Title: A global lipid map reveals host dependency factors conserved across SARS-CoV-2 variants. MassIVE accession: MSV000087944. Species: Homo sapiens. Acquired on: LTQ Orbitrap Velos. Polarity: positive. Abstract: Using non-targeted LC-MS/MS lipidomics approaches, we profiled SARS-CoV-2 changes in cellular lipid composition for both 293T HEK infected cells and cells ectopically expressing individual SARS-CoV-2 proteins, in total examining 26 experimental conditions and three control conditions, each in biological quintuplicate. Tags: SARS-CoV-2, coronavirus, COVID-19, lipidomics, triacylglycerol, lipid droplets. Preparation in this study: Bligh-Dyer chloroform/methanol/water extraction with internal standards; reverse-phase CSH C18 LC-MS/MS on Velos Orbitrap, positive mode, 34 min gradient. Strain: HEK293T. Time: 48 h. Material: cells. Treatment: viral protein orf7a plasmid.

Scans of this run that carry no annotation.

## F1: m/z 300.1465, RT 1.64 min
72.0375 3
81.0981 9
83.0461 2
107.9225 1
111.1322 2
123.0234 6
137.0727 7
156.1305 7
186.0078 5
198.1793 8
222.2629 11
225.2578 8
241.0101 2
246.0466 6
253.2667 5
257.1907 1
264.3286 4
265.1797 9
268.3376 19
272.3297 7
282.2791 50
283.1721 100

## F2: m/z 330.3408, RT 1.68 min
91.1268 1
105.9289 1
167.1610 1
269.2683 1
319.9966 1
330.3383 100

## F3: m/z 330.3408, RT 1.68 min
116.9279 12
119.1427 9
177.1082 4
183.0856 7
185.9487 11
189.0770 8
230.1352 16
248.0017 14
249.0250 3
251.8955 10
252.9560 21
253.9549 6
255.2663 8
267.2578 3
269.2318 100
270.0882 19
272.9418 5
298.1885 5
312.1768 37
313.1344 19

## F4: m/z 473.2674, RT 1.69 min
177.0966 2
181.1224 8
195.0575 32
209.1058 24
211.2430 19
253.2596 12
255.1806 22
258.0846 8
267.8700 5
336.3153 12
339.3383 27
361.2813 3
386.1860 9
387.9553 14
389.1082 8
391.0705 7
392.3770 5
413.0888 27
415.2308 36
416.1410 21
429.3084 9
455.1663 100
456.4097 19

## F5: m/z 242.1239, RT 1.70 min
58.0309 24
88.1052 5
126.0601 3
137.1429 21
142.1820 5
143.0414 4
154.1090 14
182.1345 2
200.1929 10
207.2291 15
224.1631 100
225.2171 82

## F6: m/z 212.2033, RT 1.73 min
99.1081 9
124.1664 9
140.0952 51
141.1778 24
180.2056 100

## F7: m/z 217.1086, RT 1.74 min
128.9946 7
147.1390 2
155.1062 60
158.1333 22
173.1271 100
175.1813 4
197.9404 7
199.1642 70

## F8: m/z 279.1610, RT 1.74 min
220.9720 100
279.1594 53

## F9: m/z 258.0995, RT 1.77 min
119.1515 2
141.8870 2
187.8198 2
258.0975 100

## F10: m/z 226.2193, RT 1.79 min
86.1227 93
125.0958 5
136.1032 37
138.1107 20
154.1307 11
168.1347 27
182.0899 6
208.1349 70
209.2287 100

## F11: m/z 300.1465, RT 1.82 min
84.0232 15
99.1115 20
109.0081 12
121.0246 15
198.9577 11
208.0487 18
225.1482 28
240.1878 12
241.0325 25
242.1066 14
255.1631 19
258.1109 12
264.1900 14
268.2802 89
271.2703 16
273.1990 6
281.3303 17
282.2823 83
283.2908 100

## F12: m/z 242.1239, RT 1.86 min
113.0822 6
152.1887 5
157.0029 3
224.1905 33
225.2127 100
